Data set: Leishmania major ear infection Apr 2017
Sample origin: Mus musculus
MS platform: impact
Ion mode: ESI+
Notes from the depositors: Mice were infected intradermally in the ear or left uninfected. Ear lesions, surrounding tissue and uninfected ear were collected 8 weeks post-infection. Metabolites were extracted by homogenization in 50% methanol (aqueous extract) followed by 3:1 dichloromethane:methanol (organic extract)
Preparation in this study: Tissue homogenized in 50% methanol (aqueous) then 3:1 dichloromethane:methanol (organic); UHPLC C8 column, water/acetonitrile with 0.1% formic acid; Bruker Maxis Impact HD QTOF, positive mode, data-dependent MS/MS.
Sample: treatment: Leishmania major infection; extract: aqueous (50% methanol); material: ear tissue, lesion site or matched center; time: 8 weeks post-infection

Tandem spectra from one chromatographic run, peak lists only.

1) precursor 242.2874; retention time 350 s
83.0908	16.9
84.0962	9.3
85.1100	8.4
91.0098	8.9
111.0466	17.3
113.0201	11.6
120.0470	11.1
129.0520	69.8
133.0282	18.7
145.0545	23.1
196.2108	14.7
207.0052	10.7
207.1357	14.7
242.2869	100.0

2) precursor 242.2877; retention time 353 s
106.0720	8.6
111.0386	6.4
113.0192	26.1
114.0191	7.7
129.0515	40.8
130.0535	11.0
131.0317	9.2
131.0525	11.4
132.0367	10.1
145.0472	16.0
147.0437	10.7
153.0694	7.1
224.0893	5.2
242.2871	100.0

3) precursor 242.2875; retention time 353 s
84.0316	8.2
85.1078	6.7
113.0218	23.0
129.0520	30.3
130.0379	7.3
130.0572	7.9
131.0332	19.2
131.0677	6.7
145.0497	12.8
202.1161	5.8
208.1414	5.5
223.1688	21.9
225.1405	14.9
242.2893	100.0

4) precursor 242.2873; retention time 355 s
75.0358	4.8
85.1080	9.7
94.0311	5.9
95.0159	12.5
113.0230	24.9
129.0542	40.1
131.0571	5.9
132.0332	6.9
133.0287	10.7
145.0477	18.0
147.0419	12.8
223.1597	11.8
242.2870	100.0

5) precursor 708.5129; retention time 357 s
86.1041	24.4
147.1222	25.4
184.0780	48.7
251.0493	29.3
327.0798	100.0
328.0822	24.3
383.1418	85.2
384.1443	23.0
439.2042	89.0
495.2648	96.8
496.2691	31.9
551.3293	58.3
607.3925	49.5
663.4515	40.7

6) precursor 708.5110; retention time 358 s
184.0775	33.1
251.0499	31.3
327.0801	98.9
328.0843	19.5
383.1420	77.5
384.1446	24.0
439.2046	81.4
440.2084	25.5
495.2696	100.0
496.2696	27.9
551.3314	44.9
607.3909	43.1
608.3939	21.8
663.4553	33.6

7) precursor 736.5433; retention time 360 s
75.1066	25.2
81.0778	16.6
83.0936	11.7
86.1050	21.9
87.0508	20.0
87.0957	7.0
109.1064	10.9
125.0059	34.1
184.0766	100.0
361.2776	7.1
439.2024	15.5
495.2775	7.4
607.3896	7.4
736.5515	8.4

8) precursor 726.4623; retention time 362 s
81.0768	4.7
86.1033	2.2
95.0909	3.1
184.0791	4.0
337.2780	3.6
685.3453	3.5
685.4367	100.0
686.4421	36.7
687.4427	12.2

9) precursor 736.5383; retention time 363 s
75.1072	20.5
83.0945	8.0
86.1041	49.2
87.0496	6.0
104.1159	7.3
109.1038	6.6
125.0063	29.8
184.0782	100.0
185.0809	9.2
282.3261	5.2
439.2028	11.6
495.2659	9.2
681.4843	11.7
734.5679	5.5

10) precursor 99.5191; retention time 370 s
79.0069	9.9
88.0114	21.4
92.9479	7.0
97.0165	100.0
98.0138	7.7

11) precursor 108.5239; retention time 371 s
79.0112	24.5
84.0092	10.2
88.0102	6.2
89.9596	5.6
97.0162	100.0
97.1069	11.5
98.0141	14.9
99.0201	9.9
106.0239	63.3
107.0165	18.6

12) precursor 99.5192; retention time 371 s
88.0100	13.5
88.0500	5.5
89.0101	6.3
97.0165	100.0
98.0159	44.1

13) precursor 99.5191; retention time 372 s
74.9431	6.1
79.0054	10.1
88.0127	27.3
92.9519	14.4
93.9600	3.7
94.9502	5.2
97.0167	100.0
97.9977	5.9
98.0144	24.0

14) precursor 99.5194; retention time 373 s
74.9450	12.9
79.0068	4.3
79.0233	3.7
88.0119	25.0
88.0302	4.4
88.0428	6.3
89.0080	12.8
92.9533	6.5
97.0163	100.0
98.0148	25.3

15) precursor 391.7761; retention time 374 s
86.1035	44.0
104.1119	31.8
136.9346	13.1
154.9474	27.3
172.9557	19.1
184.0775	14.5
190.9637	13.6
198.9733	34.5
216.9840	27.1
319.1972	27.9
337.2069	100.0
338.2102	17.0
355.2167	13.0
391.7726	21.7

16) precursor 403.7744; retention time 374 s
86.1035	100.0
104.1149	32.9
125.0041	27.3
136.9365	18.6
154.9480	41.7
172.9578	17.5
184.0764	38.0
190.9673	32.0
198.9712	33.9
216.9819	31.3
337.2036	27.0
343.1981	97.9
344.1953	28.3
361.2054	30.2

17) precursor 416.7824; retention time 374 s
86.1045	50.5
93.0783	12.1
104.1131	58.2
125.0074	22.0
159.0361	11.3
169.9590	12.3
184.0752	33.3
190.9631	10.9
198.9712	18.6
216.9829	45.6
343.1955	100.0
344.1950	16.2
361.2070	57.0
416.7791	13.7

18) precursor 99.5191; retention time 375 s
74.9448	18.4
75.0008	2.8
78.9472	9.7
79.0061	5.4
79.9874	10.2
82.0655	5.9
88.0134	24.0
88.0307	13.3
88.0723	3.1
89.0126	12.0
92.9560	21.7
96.9683	8.7
97.0150	100.0
98.0135	9.2

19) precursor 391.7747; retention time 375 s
86.1033	51.8
104.1144	33.3
125.0060	49.0
136.9364	34.5
147.0038	18.7
162.9526	21.3
190.9674	19.2
198.9765	21.3
216.9844	31.1
319.1957	29.3
337.2051	100.0
338.2115	32.9
355.2134	24.4
391.7705	22.6

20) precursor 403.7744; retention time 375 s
86.1042	100.0
98.9914	37.6
104.1135	91.7
136.9363	32.3
154.9438	22.0
162.9516	22.6
180.9611	27.2
184.0768	60.2
198.9720	50.8
216.9813	79.8
337.2080	50.8
343.1960	70.3
344.2055	26.1
361.2071	61.8

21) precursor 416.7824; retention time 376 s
86.1038	89.8
104.1135	94.1
118.9248	18.1
125.0066	29.9
131.0054	14.3
136.9372	33.0
154.9460	14.9
172.9579	18.8
184.0823	13.6
190.9647	12.2
216.9851	30.1
343.1979	100.0
344.2020	14.5
361.2069	29.4

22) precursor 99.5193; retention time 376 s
74.9474	9.3
76.9394	5.1
84.0101	7.5
84.9545	5.1
88.0146	10.8
89.0082	13.4
92.9550	12.6
92.9679	8.7
93.0402	12.6
94.9661	5.7
96.0172	9.3
97.0167	100.0
98.0151	24.4

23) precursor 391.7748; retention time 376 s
86.1040	75.0
104.1133	47.3
105.1127	16.9
125.0063	21.2
136.9337	14.0
154.9460	25.4
172.9574	17.8
190.9678	16.3
198.9735	40.2
216.9821	37.9
319.1947	14.0
337.2071	100.0
338.2081	25.0
355.2173	14.9

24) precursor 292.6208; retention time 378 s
79.0623	18.7
81.0771	12.7
84.9671	21.8
118.9275	34.2
136.9363	59.5
140.9329	9.1
154.9486	87.6
172.9566	100.0
188.0476	9.1
190.9677	74.4
210.9688	19.3
228.9848	33.6
233.9895	9.1
246.9990	31.1

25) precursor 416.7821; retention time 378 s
83.0944	14.9
86.1065	35.3
104.1153	44.4
119.0219	13.4
125.0074	28.9
133.9948	15.2
172.9588	14.6
198.9693	26.4
216.9818	27.3
343.1947	100.0
344.2032	30.7
361.2073	45.9
362.2042	23.4
416.7866	31.9

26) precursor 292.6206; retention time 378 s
79.0622	12.7
83.0627	13.4
84.9664	16.8
131.9753	13.1
136.9374	91.8
154.9454	50.4
172.9553	100.0
190.9659	80.6
192.9640	15.3
199.0744	15.3
199.9465	13.1
241.0768	17.5
249.0887	13.1
261.1197	14.2

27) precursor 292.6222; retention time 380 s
79.0599	13.5
81.0781	21.2
84.9667	34.4
88.0481	41.3
118.9253	14.9
136.9368	100.0
154.9482	93.8
172.9564	85.1
176.9485	13.2
188.0532	14.2
190.9675	86.8
201.0449	17.4
208.9744	21.2
210.9746	13.2

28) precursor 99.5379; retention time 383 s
79.0051	14.2
79.0241	16.7
81.9353	14.2
87.0115	45.2
88.0085	15.2
88.0311	32.5
90.9562	15.7
92.9523	12.2
95.0238	18.8
96.0164	30.5
96.0351	23.9
97.0169	100.0
97.0332	31.0
98.0129	64.5

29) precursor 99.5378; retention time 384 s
74.9248	20.6
79.0274	51.1
82.0386	42.0
87.0129	48.1
88.0136	45.0
88.0332	55.7
90.9560	87.0
92.9549	39.7
93.9525	19.8
94.0173	19.8
96.0150	100.0
97.0160	73.3
97.0462	18.3
98.0133	22.1

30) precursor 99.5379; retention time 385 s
77.0819	5.0
79.0263	21.8
80.9588	12.2
85.0956	13.4
87.0111	24.8
88.0096	31.7
88.0316	66.4
90.9535	6.9
92.9530	6.5
96.0156	10.3
97.0161	100.0
97.0357	21.0
98.0119	23.3

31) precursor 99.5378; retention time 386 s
79.0062	15.4
86.0254	18.9
87.0126	60.9
88.0120	25.4
88.0307	58.6
89.0099	17.2
92.9558	25.4
96.0129	33.7
96.9336	16.0
97.0153	94.7
97.0354	100.0
98.0157	63.3

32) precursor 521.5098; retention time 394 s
81.0772	16.2
88.0465	80.3
93.0771	17.2
98.9910	76.1
117.0006	15.6
122.1147	13.4
247.9326	14.0
263.2392	13.7
290.8297	13.4
337.2749	100.0
338.2830	15.6
339.2904	22.3
386.1916	13.7
393.6690	17.2

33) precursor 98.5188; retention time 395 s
82.0726	10.0
84.0110	13.5
86.0130	13.1
87.0107	100.0
88.0113	10.4
88.0271	39.4
89.9297	8.5
89.9451	7.3
90.9541	18.2
95.0056	14.7
96.0164	43.2
97.0160	26.2

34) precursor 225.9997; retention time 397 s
90.9540	45.8
101.9561	27.9
116.9773	36.8
118.9712	22.4
125.9694	19.9
136.9564	33.8
138.9632	23.9
156.9781	20.9
174.9898	100.0
175.9934	22.4
181.9550	41.8
184.9741	33.3
193.9509	19.9
203.9628	23.9

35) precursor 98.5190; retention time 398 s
74.9400	6.2
77.0241	7.4
78.0058	7.9
79.0042	11.2
87.0119	90.3
90.9324	5.3
90.9551	17.7
90.9741	9.4
92.9533	10.0
96.0169	100.0
96.1173	5.0
97.0145	14.4

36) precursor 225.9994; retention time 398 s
108.9661	11.2
113.9692	30.3
116.9757	13.7
118.9480	32.2
119.9565	18.4
136.9509	15.9
140.9083	11.2
156.9806	12.2
174.9887	100.0
176.9951	20.3
184.9786	20.6
189.9591	11.6
203.9422	12.5
205.9436	13.4

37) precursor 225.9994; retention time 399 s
74.9600	11.9
90.9542	13.8
97.9748	13.8
118.9479	18.5
122.9753	18.5
136.9590	24.6
140.9875	17.2
174.9897	72.0
184.9744	100.0
186.9332	13.8
186.9634	11.4
196.9203	13.8
203.9486	13.5
210.9292	14.0

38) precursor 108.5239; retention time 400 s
78.0058	5.1
84.0085	10.3
86.0123	7.3
86.0272	8.3
87.0118	71.0
88.9605	4.5
93.0156	8.0
95.0187	7.6
96.0166	100.0
97.0192	7.7
97.9595	3.9
99.9542	10.0
105.0198	10.0
106.0225	10.6

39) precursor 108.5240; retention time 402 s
75.0084	4.5
78.0089	8.8
84.0107	4.2
86.0132	15.3
87.0108	62.9
87.0926	3.6
94.0226	7.0
95.0225	7.3
96.0160	100.0
97.0163	7.8
97.9595	3.3
99.9552	12.4
101.9546	4.5
105.0183	8.7

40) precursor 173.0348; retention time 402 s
79.0046	39.6
80.9998	16.5
84.9647	21.1
97.0125	15.1
99.0093	35.4
112.9631	13.3
122.0256	100.0
125.9685	24.6
127.0025	38.6
130.0157	13.0
132.0069	15.8
145.0170	13.0
148.9815	26.3
159.0636	14.7

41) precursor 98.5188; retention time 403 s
76.0035	9.6
78.0077	9.6
82.0612	7.2
84.0112	6.6
86.0240	10.5
87.0102	100.0
89.0071	9.0
90.9551	44.3
95.0185	23.8
96.0166	84.6
97.0164	16.3

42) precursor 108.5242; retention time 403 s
86.0145	7.4
87.0118	100.0
87.0641	8.6
87.0811	4.6
95.0120	17.0
96.0168	97.9
97.0192	18.0
97.1222	4.6
97.8828	4.1
99.9548	7.9
103.9990	2.8
105.0058	6.3
105.0211	23.1

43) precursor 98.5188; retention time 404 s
84.0143	11.5
87.0111	100.0
88.0126	9.1
88.0331	9.7
88.9476	3.6
90.9530	21.6
93.0915	4.0
93.9388	4.9
94.0233	7.0
96.0164	95.1
97.0151	7.0

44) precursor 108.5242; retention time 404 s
75.0096	4.5
78.0032	4.7
82.0676	5.2
86.0182	4.9
87.0108	100.0
90.9538	6.9
94.9977	4.9
95.0376	6.2
96.0157	39.9
99.9554	8.0
103.9999	4.7
105.0243	5.5
106.0192	4.9
106.9710	4.4

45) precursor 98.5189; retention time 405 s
81.9444	6.5
86.0161	17.4
87.0105	88.4
88.0095	21.2
90.9577	21.7
91.0366	3.8
93.0160	8.8
95.0158	8.1
96.0161	100.0
97.0162	29.2

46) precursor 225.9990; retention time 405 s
84.9649	14.2
90.9534	31.0
116.9763	18.1
117.9891	35.7
118.9490	14.2
122.9760	16.5
131.9800	12.6
156.9794	27.0
163.9453	14.7
166.9636	21.5
174.9909	100.0
184.9722	79.2
185.9304	23.1
192.9126	13.1

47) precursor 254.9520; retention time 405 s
130.9386	16.7
168.9282	17.1
169.9385	36.3
174.9919	26.1
185.9347	28.6
186.9376	51.3
201.9276	26.5
203.9395	39.7
204.9455	45.3
213.9280	62.4
214.9294	21.8
219.9365	28.2
234.9551	100.0
252.9589	51.3

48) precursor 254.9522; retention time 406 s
84.9666	38.9
169.9343	49.4
179.9318	19.6
183.9152	32.8
185.9249	17.0
186.9388	17.4
201.9232	34.0
203.9413	66.0
204.9441	27.9
219.9294	19.3
230.9331	24.9
231.9394	52.1
234.9551	100.0
252.9588	35.1

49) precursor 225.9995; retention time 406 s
90.9549	25.4
91.9639	15.1
116.9794	31.2
118.9756	10.8
128.9411	15.3
135.9564	11.1
136.9566	15.3
137.9728	12.4
156.9787	14.8
163.9432	10.8
174.9916	100.0
184.9736	83.6
185.9312	11.1
186.9672	13.0

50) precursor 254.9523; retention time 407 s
84.9682	20.9
169.9344	25.0
186.9362	23.6
193.9181	15.5
193.9608	14.9
201.9271	22.3
203.9431	97.3
204.9484	32.4
213.9249	24.0
216.9430	18.2
219.9334	15.2
232.9346	15.5
234.9538	100.0
252.9574	59.8

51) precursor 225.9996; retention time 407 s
84.9643	7.5
90.9540	12.8
113.9658	15.8
116.9768	12.8
118.9442	8.1
128.9585	8.8
131.9794	19.5
136.9609	7.3
138.9572	9.6
156.9776	20.1
166.9619	7.5
174.9885	100.0
181.9530	9.2
184.9711	84.8

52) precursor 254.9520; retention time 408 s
84.9667	34.7
158.9957	26.9
168.9289	26.5
169.9345	53.7
183.9139	31.3
185.9299	20.5
186.9444	26.1
201.9289	27.6
203.9421	78.4
204.9476	53.7
216.9409	29.9
223.9275	20.5
234.9568	100.0
252.9607	83.9

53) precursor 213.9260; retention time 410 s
84.9666	100.0
86.9746	5.8
102.9761	13.9
119.0085	8.8
125.9914	5.9
138.9949	10.9
163.9769	4.8
168.9284	5.4
168.9849	5.4
174.9862	7.7
188.7837	5.4
202.9248	6.4
203.9436	13.0
206.9454	5.9

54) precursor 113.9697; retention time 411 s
74.9448	3.5
88.9576	4.5
89.9469	2.4
90.9537	100.0
91.9546	2.7
92.9589	6.8
95.0284	2.8
99.0168	4.7
100.9490	14.6
108.9641	19.4
109.0192	4.2
110.0214	4.4
113.9691	7.6

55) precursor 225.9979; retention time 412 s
89.9475	6.9
90.9553	17.6
97.9775	10.2
104.9659	7.1
113.9675	9.8
118.9488	18.3
126.9601	7.6
136.9584	17.4
138.9691	17.4
156.9760	13.8
158.9886	10.9
174.9901	100.0
181.9587	13.1
184.9700	39.7

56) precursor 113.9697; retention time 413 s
74.9482	5.1
75.0478	2.2
77.0210	4.7
84.9666	5.2
90.9540	100.0
91.0097	3.3
91.9728	2.9
97.0275	4.0
99.0110	3.3
100.9485	12.8
108.0170	3.6
108.9614	27.5
109.0187	5.5
113.9691	4.0

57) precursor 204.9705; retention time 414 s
84.9656	100.0
102.9763	28.0
105.0513	12.5
120.9871	9.1
135.0684	13.4
143.9696	9.5
146.9984	9.1
148.9404	11.2
152.9608	9.1
156.0120	14.2
160.1150	9.9
170.9667	16.8
174.9897	75.4
184.9768	10.8

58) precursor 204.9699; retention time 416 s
79.0040	16.7
84.9656	100.0
97.0169	10.1
111.9796	9.4
118.9504	9.4
128.9572	11.5
136.9524	13.9
138.9715	10.8
138.9936	12.2
140.0528	10.5
153.9651	18.5
174.9879	47.4
178.1200	15.0
193.0065	11.5

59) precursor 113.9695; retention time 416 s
86.0041	5.6
90.9547	100.0
91.9572	8.1
92.9564	3.1
93.0281	4.9
100.9482	16.6
106.9526	2.8
107.0171	4.9
108.9628	21.6
109.9634	2.9
110.9625	4.3
113.9727	2.7

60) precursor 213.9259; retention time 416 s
84.9669	100.0
85.9723	9.6
102.9743	17.3
110.9141	7.0
120.9878	14.0
130.9410	8.5
138.9682	7.5
143.9854	8.1
156.9779	9.6
158.9359	8.3
168.9333	7.7
186.9401	15.1
203.9418	10.5
204.9673	8.3
